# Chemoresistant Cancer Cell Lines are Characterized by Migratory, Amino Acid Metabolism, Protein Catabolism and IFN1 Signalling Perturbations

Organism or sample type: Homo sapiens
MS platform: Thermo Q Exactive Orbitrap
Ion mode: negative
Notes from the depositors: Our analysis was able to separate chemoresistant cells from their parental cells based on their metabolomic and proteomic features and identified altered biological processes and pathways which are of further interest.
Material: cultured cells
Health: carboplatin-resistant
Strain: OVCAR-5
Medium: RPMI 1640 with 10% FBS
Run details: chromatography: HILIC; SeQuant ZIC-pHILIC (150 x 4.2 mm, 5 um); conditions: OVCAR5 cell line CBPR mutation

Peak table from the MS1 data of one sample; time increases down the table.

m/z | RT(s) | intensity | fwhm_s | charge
139.007 | 1621 | 3.2e5 | 8 | -
209.934 | 1621 | 2.4e5 | 5 | -
288.909 | 1621 | 2.4e5 | 5 | -
407.656 | 1621 | 2.4e5 | 8 | -
414.875 | 1622 | 3.2e5 | 7 | -
484.879 | 1622 | 3.1e5 | 6 | 1
98.025 | 1622 | 2.3e5 | 11 | -
167.836 | 1622 | 2.1e6 | 7 | -
171.831 | 1622 | 1.4e6 | 7 | -
170.997 | 1622 | 1.2e6 | 7 | -
330.901 | 1622 | 5.9e5 | 5 | -
494.591 | 1622 | 3.6e5 | 7 | -
113.035 | 1622 | 3.0e5 | 8 | -
136.051 | 1622 | 2.9e5 | 13 | -
125.035 | 1622 | 2.4e5 | 8 | -
301.767 | 1623 | 2.4e6 | 7 | 1
252.924 | 1623 | 1.2e6 | 6 | -
171.139 | 1623 | 1.0e6 | 8 | 1
348.911 | 1623 | 8.2e5 | 6 | 1
307.761 | 1623 | 8.0e5 | 7 | -
390.699 | 1623 | 7.6e5 | 7 | -
234.913 | 1623 | 5.4e5 | 6 | -
157.123 | 1623 | 5.3e5 | 10 | -
492.593 | 1623 | 5.0e5 | 7 | -
426.889 | 1623 | 4.3e5 | 6 | -
109.040 | 1623 | 3.4e5 | 14 | -
194.855 | 1623 | 3.1e5 | 7 | -
196.853 | 1623 | 3.0e5 | 6 | -
312.889 | 1623 | 2.7e5 | 5 | -
149.061 | 1623 | 2.4e5 | 7 | -
392.697 | 1624 | 1.7e6 | 7 | -
394.695 | 1624 | 1.6e6 | 7 | -
276.931 | 1624 | 8.6e5 | 6 | -
336.898 | 1624 | 7.7e5 | 7 | 1
396.693 | 1624 | 6.8e5 | 7 | -
258.921 | 1624 | 6.7e5 | 6 | -
185.154 | 1624 | 6.5e5 | 7 | -
481.630 | 1624 | 5.7e5 | 7 | -
483.628 | 1624 | 5.4e5 | 7 | -
485.626 | 1624 | 4.4e5 | 7 | -
198.954 | 1624 | 3.9e5 | 10 | -
121.029 | 1624 | 3.4e5 | 15 | -
572.561 | 1624 | 2.7e5 | 6 | -
270.934 | 1624 | 2.4e5 | 7 | -
174.947 | 1625 | 2.6e6 | 6 | -
95.980 | 1625 | 1.6e6 | 8 | 1
328.924 | 1625 | 1.6e6 | 6 | 1
130.931 | 1625 | 1.4e6 | 47 | -
406.901 | 1625 | 1.4e6 | 9 | 1
155.997 | 1625 | 4.6e5 | 6 | -
254.912 | 1625 | 4.6e5 | 6 | -
356.897 | 1625 | 3.7e5 | 6 | -
104.928 | 1625 | 3.2e5 | 12 | -
255.196 | 1625 | 2.9e5 | 26 | -
148.918 | 1625 | 2.8e5 | 10 | -
278.920 | 1625 | 2.6e5 | 8 | -
288.057 | 1625 | 2.5e5 | 6 | -
372.914 | 1625 | 2.4e5 | 6 | -
191.019 | 1626 | 2.1e6 | 20 | 1
172.970 | 1626 | 1.9e6 | 15 | -
250.947 | 1626 | 1.8e6 | 8 | -
154.959 | 1626 | 4.6e5 | 14 | -
138.987 | 1626 | 2.7e5 | 7 | -
194.946 | 1627 | 1.2e6 | 13 | -
176.936 | 1627 | 4.8e5 | 10 | -
410.880 | 1627 | 2.5e5 | 6 | -
152.534 | 1627 | 2.3e5 | 12 | -
312.904 | 1627 | 2.3e5 | 8 | -
132.929 | 1628 | 7.0e5 | 50 | -
94.993 | 1629 | 2.4e6 | 29 | -
308.057 | 1629 | 1.3e6 | 16 | -
106.041 | 1629 | 7.8e5 | 12 | -
330.914 | 1629 | 3.4e5 | 8 | -
105.000 | 1629 | 2.6e5 | 27 | -
306.076 | 1630 | 1.5e6 | 21 | 1
314.269 | 1631 | 2.6e5 | 32 | -
168.050 | 1633 | 6.3e5 | 42 | -
120.972 | 1633 | 6.3e5 | 28 | -
138.983 | 1634 | 2.3e5 | 30 | -
230.154 | 1634 | 2.8e5 | 17 | -
227.225 | 1634 | 2.5e5 | 6 | -
549.305 | 1635 | 2.3e6 | 24 | 1
156.948 | 1635 | 5.8e5 | 17 | -
323.137 | 1635 | 3.1e5 | 19 | -
296.797 | 1636 | 2.3e6 | 27 | -
775.472 | 1636 | 1.7e6 | 26 | 1
295.264 | 1636 | 3.6e5 | 22 | -
271.166 | 1636 | 3.2e5 | 24 | -
293.804 | 1636 | 2.7e5 | 16 | -
115.933 | 1636 | 2.5e5 | 18 | -
137.024 | 1637 | 5.3e5 | 19 | -
289.160 | 1637 | 2.9e5 | 15 | -
451.303 | 1639 | 5.1e5 | 10 | -
777.478 | 1639 | 2.8e5 | 15 | -
495.322 | 1639 | 2.7e5 | 29 | -
287.242 | 1639 | 2.5e5 | 26 | -
288.156 | 1640 | 1.4e6 | 19 | -
295.802 | 1640 | 2.7e5 | 25 | -
182.009 | 1641 | 1.2e6 | 18 | -
387.728 | 1641 | 4.2e5 | 27 | -
298.796 | 1641 | 4.0e5 | 22 | -
206.870 | 1642 | 4.3e5 | 27 | -
236.173 | 1642 | 3.5e5 | 26 | -
391.296 | 1642 | 2.9e5 | 19 | -
144.048 | 1643 | 4.8e5 | 32 | -
230.176 | 1643 | 3.4e5 | 15 | -
367.996 | 1643 | 3.1e5 | 23 | -
171.102 | 1643 | 2.8e5 | 22 | -
494.868 | 1643 | 2.3e5 | 26 | -
237.124 | 1643 | 1.6e6 | 33 | 1
221.154 | 1643 | 1.5e6 | 25 | 1
189.131 | 1643 | 1.2e6 | 28 | -
297.243 | 1643 | 1.0e6 | 31 | -
269.212 | 1643 | 8.1e5 | 24 | -
742.505 | 1643 | 7.2e5 | 31 | -
160.076 | 1643 | 6.5e5 | 18 | -
279.232 | 1643 | 5.1e5 | 33 | -
297.152 | 1643 | 4.6e5 | 8 | -
257.212 | 1643 | 2.9e5 | 26 | -
225.197 | 1643 | 2.8e5 | 11 | -
213.160 | 1643 | 2.4e5 | 26 | -
194.155 | 1643 | 2.2e5 | 15 | -
381.203 | 1644 | 2.6e6 | 25 | -
235.170 | 1644 | 2.0e6 | 30 | -
269.248 | 1644 | 2.0e6 | 29 | 1
235.121 | 1644 | 1.4e6 | 24 | 1
292.191 | 1644 | 1.1e6 | 26 | 1
271.228 | 1644 | 9.4e5 | 23 | -
287.161 | 1644 | 7.7e5 | 20 | -
311.168 | 1644 | 7.7e5 | 17 | 1
441.252 | 1644 | 7.3e5 | 31 | 1
225.184 | 1644 | 6.7e5 | 26 | -
250.144 | 1644 | 6.6e5 | 29 | -
490.873 | 1644 | 5.9e5 | 23 | -
267.232 | 1644 | 5.6e5 | 28 | -
138.019 | 1644 | 4.9e5 | 23 | -
492.870 | 1644 | 4.7e5 | 27 | -
243.196 | 1644 | 4.1e5 | 28 | -
513.830 | 1644 | 3.9e5 | 20 | -
145.123 | 1644 | 3.8e5 | 25 | -
239.067 | 1644 | 3.6e5 | 22 | -
258.207 | 1644 | 3.1e5 | 21 | -
251.165 | 1644 | 3.0e5 | 26 | -
285.243 | 1644 | 2.9e5 | 18 | -
454.336 | 1644 | 2.9e5 | 15 | -
233.154 | 1644 | 2.5e5 | 36 | -
677.433 | 1644 | 2.5e5 | 26 | -
213.186 | 1645 | 2.2e6 | 27 | 1
353.200 | 1645 | 1.9e6 | 31 | 1
286.238 | 1645 | 1.3e6 | 27 | -
397.226 | 1645 | 1.2e6 | 31 | 1
281.248 | 1645 | 1.0e6 | 28 | 1
485.277 | 1645 | 4.2e5 | 13 | -
207.012 | 1645 | 3.1e5 | 15 | -
719.485 | 1645 | 2.6e5 | 21 | -
179.071 | 1645 | 2.4e5 | 19 | -
118.009 | 1645 | 2.3e5 | 28 | -
339.199 | 1645 | 2.3e5 | 23 | -
512.344 | 1646 | 1.5e6 | 25 | -
286.177 | 1646 | 1.2e6 | 25 | 1
220.146 | 1646 | 7.1e5 | 33 | -
738.512 | 1646 | 7.0e5 | 25 | -
253.217 | 1646 | 5.4e5 | 30 | -
299.259 | 1646 | 4.7e5 | 30 | -
276.196 | 1646 | 4.6e5 | 13 | -
143.107 | 1646 | 4.3e5 | 36 | -
618.390 | 1646 | 4.1e5 | 26 | -
488.876 | 1646 | 3.3e5 | 25 | -
191.110 | 1646 | 3.0e5 | 21 | -
325.184 | 1646 | 2.9e5 | 26 | -
482.328 | 1646 | 2.8e5 | 16 | -
271.095 | 1646 | 2.7e5 | 21 | -
695.506 | 1646 | 2.6e5 | 8 | -
383.732 | 1647 | 1.8e6 | 27 | -
385.730 | 1647 | 1.3e6 | 26 | -
381.734 | 1647 | 1.2e6 | 27 | -
242.220 | 1647 | 8.3e5 | 31 | -
472.664 | 1647 | 7.5e5 | 9 | -
474.663 | 1647 | 6.7e5 | 13 | -
382.206 | 1647 | 5.6e5 | 25 | -
212.075 | 1647 | 5.0e5 | 16 | -
310.177 | 1647 | 4.8e5 | 28 | -
470.666 | 1647 | 4.0e5 | 11 | -
133.066 | 1647 | 3.9e5 | 23 | -
662.415 | 1647 | 3.7e5 | 25 | -
238.108 | 1647 | 3.5e5 | 44 | -
888.582 | 1647 | 3.4e5 | 27 | 1
476.661 | 1647 | 3.3e5 | 8 | -
529.305 | 1647 | 3.0e5 | 26 | -
966.665 | 1647 | 2.9e5 | 24 | -
220.135 | 1647 | 2.6e5 | 11 | -
563.595 | 1647 | 2.3e5 | 22 | -
218.828 | 1647 | 2.3e5 | 30 | -
261.137 | 1648 | 9.8e5 | 20 | -
135.945 | 1648 | 4.7e5 | 22 | -
199.134 | 1648 | 3.6e5 | 149 | -
561.596 | 1648 | 2.7e5 | 9 | -
215.837 | 1648 | 2.3e5 | 22 | -
311.259 | 1648 | 2.3e5 | 36 | -
154.087 | 1648 | 2.2e5 | 41 | -
